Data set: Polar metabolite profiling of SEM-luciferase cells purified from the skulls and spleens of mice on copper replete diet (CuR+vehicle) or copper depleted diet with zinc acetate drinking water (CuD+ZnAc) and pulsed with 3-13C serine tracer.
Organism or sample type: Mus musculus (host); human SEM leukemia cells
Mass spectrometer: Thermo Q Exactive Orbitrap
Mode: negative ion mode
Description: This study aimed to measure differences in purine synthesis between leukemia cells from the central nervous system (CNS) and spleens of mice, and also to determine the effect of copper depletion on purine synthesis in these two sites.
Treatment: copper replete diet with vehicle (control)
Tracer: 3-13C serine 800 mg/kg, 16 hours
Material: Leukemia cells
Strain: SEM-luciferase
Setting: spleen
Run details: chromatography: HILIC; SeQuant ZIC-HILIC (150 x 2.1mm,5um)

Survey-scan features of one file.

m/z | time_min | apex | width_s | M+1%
315.017 | 10.09 | 1.5e6 | 13 | 10
197.977 | 10.09 | 1.1e6 | 36 | -
221.061 | 10.09 | 1.0e6 | 13 | -
396.972 | 10.09 | 4.6e5 | 25 | -
187.025 | 10.09 | 3.2e5 | 29 | -
441.070 | 10.09 | 3.1e5 | 37 | -
308.992 | 10.09 | 3.0e5 | 8 | -
252.974 | 10.09 | 2.6e5 | 14 | -
137.028 | 10.09 | 2.5e5 | 13 | -
367.042 | 10.09 | 2.4e5 | 22 | -
164.036 | 10.09 | 2.4e5 | 37 | -
277.038 | 10.09 | 2.2e5 | 15 | -
481.065 | 10.09 | 1.8e5 | 13 | -
465.070 | 10.09 | 1.6e5 | 6 | -
381.971 | 10.09 | 1.4e5 | 12 | -
170.994 | 10.11 | 3.0e6 | 15 | 8
314.021 | 10.11 | 3.8e5 | 13 | -
133.056 | 10.11 | 3.1e5 | 10 | -
132.974 | 10.11 | 2.4e5 | 7 | -
241.218 | 10.11 | 1.8e5 | 7 | -
273.026 | 10.11 | 1.5e5 | 28 | -
303.036 | 10.13 | 2.0e6 | 23 | 12
157.014 | 10.13 | 1.1e6 | 8 | -
133.020 | 10.13 | 8.2e5 | 12 | -
461.058 | 10.13 | 4.5e5 | 14 | -
301.021 | 10.13 | 4.2e5 | 16 | -
285.026 | 10.13 | 2.2e5 | 17 | -
365.976 | 10.13 | 2.1e5 | 22 | -
568.983 | 10.15 | 5.6e5 | 21 | -
175.034 | 10.15 | 4.8e5 | 13 | -
200.998 | 10.15 | 2.2e5 | 6 | -
223.025 | 10.15 | 1.9e5 | 27 | -
231.051 | 10.15 | 1.6e5 | 15 | -
237.077 | 10.15 | 1.5e5 | 13 | -
148.994 | 10.15 | 1.3e5 | 6 | -
116.072 | 10.15 | 1.2e5 | 10 | -
502.952 | 10.17 | 6.8e5 | 15 | 32
250.972 | 10.17 | 6.0e5 | 13 | -
629.138 | 10.17 | 3.9e5 | 12 | -
467.037 | 10.17 | 3.6e5 | 10 | -
263.041 | 10.17 | 3.5e5 | 13 | -
198.062 | 10.17 | 3.4e5 | 58 | -
499.201 | 10.17 | 2.0e5 | 19 | -
565.014 | 10.17 | 1.9e5 | 7 | -
240.052 | 10.17 | 1.7e5 | 14 | -
82.030 | 10.17 | 1.6e5 | 14 | -
125.900 | 10.17 | 1.5e5 | 10 | -
323.063 | 10.19 | 3.4e6 | 35 | 14
366.041 | 10.19 | 9.0e5 | 29 | -
154.948 | 10.19 | 2.9e5 | 24 | -
391.090 | 10.19 | 2.9e5 | 10 | -
125.036 | 10.19 | 2.3e5 | 23 | -
278.060 | 10.19 | 1.7e5 | 6 | -
124.004 | 10.19 | 1.4e5 | 6 | -
257.031 | 10.21 | 5.0e5 | 16 | -
347.027 | 10.21 | 4.1e5 | 15 | -
382.551 | 10.21 | 3.5e5 | 20 | -
480.983 | 10.21 | 2.7e5 | 22 | -
189.004 | 10.21 | 1.9e5 | 23 | -
401.017 | 10.21 | 1.5e5 | 14 | -
153.992 | 10.23 | 8.0e5 | 6 | -
321.047 | 10.23 | 7.3e5 | 15 | -
380.065 | 10.23 | 6.9e5 | 24 | -
213.041 | 10.23 | 4.2e5 | 17 | -
349.042 | 10.23 | 2.1e5 | 28 | -
214.985 | 10.23 | 1.6e5 | 13 | -
569.986 | 10.23 | 1.2e5 | 8 | -
279.036 | 10.23 | 1.1e5 | 10 | -
168.991 | 10.25 | 8.8e5 | 10 | -
249.062 | 10.25 | 5.4e5 | 14 | -
388.021 | 10.25 | 3.1e5 | 15 | -
102.056 | 10.25 | 2.6e5 | 13 | -
187.062 | 10.25 | 2.5e5 | 22 | -
332.063 | 10.25 | 2.4e5 | 13 | -
154.050 | 10.25 | 1.9e5 | 15 | -
81.046 | 10.25 | 1.5e5 | 12 | -
511.075 | 10.25 | 1.4e5 | 13 | -
263.005 | 10.25 | 1.3e5 | 8 | -
389.018 | 10.27 | 1.0e6 | 10 | -
195.030 | 10.27 | 3.5e5 | 45 | -
381.032 | 10.27 | 2.5e5 | 28 | -
171.067 | 10.27 | 1.9e5 | 9 | -
493.065 | 10.27 | 1.7e5 | 6 | -
108.046 | 10.27 | 1.5e5 | 8 | -
410.103 | 10.27 | 1.3e5 | 6 | -
214.000 | 10.27 | 1.3e5 | 9 | -
393.013 | 10.29 | 1.5e6 | 13 | 11
88.988 | 10.29 | 1.3e6 | 54 | -
289.034 | 10.29 | 5.1e5 | 6 | -
247.046 | 10.29 | 4.3e5 | 16 | -
426.043 | 10.29 | 4.1e5 | 8 | -
198.005 | 10.29 | 3.5e5 | 17 | -
603.991 | 10.29 | 1.9e5 | 27 | -
203.068 | 10.29 | 1.5e5 | 10 | -
406.032 | 10.31 | 1.4e6 | 36 | -
405.013 | 10.31 | 2.8e5 | 8 | -
149.046 | 10.31 | 2.7e5 | 102 | -
130.015 | 10.31 | 1.7e5 | 7 | -
218.039 | 10.31 | 1.7e5 | 15 | -
222.041 | 10.31 | 1.5e5 | 12 | -
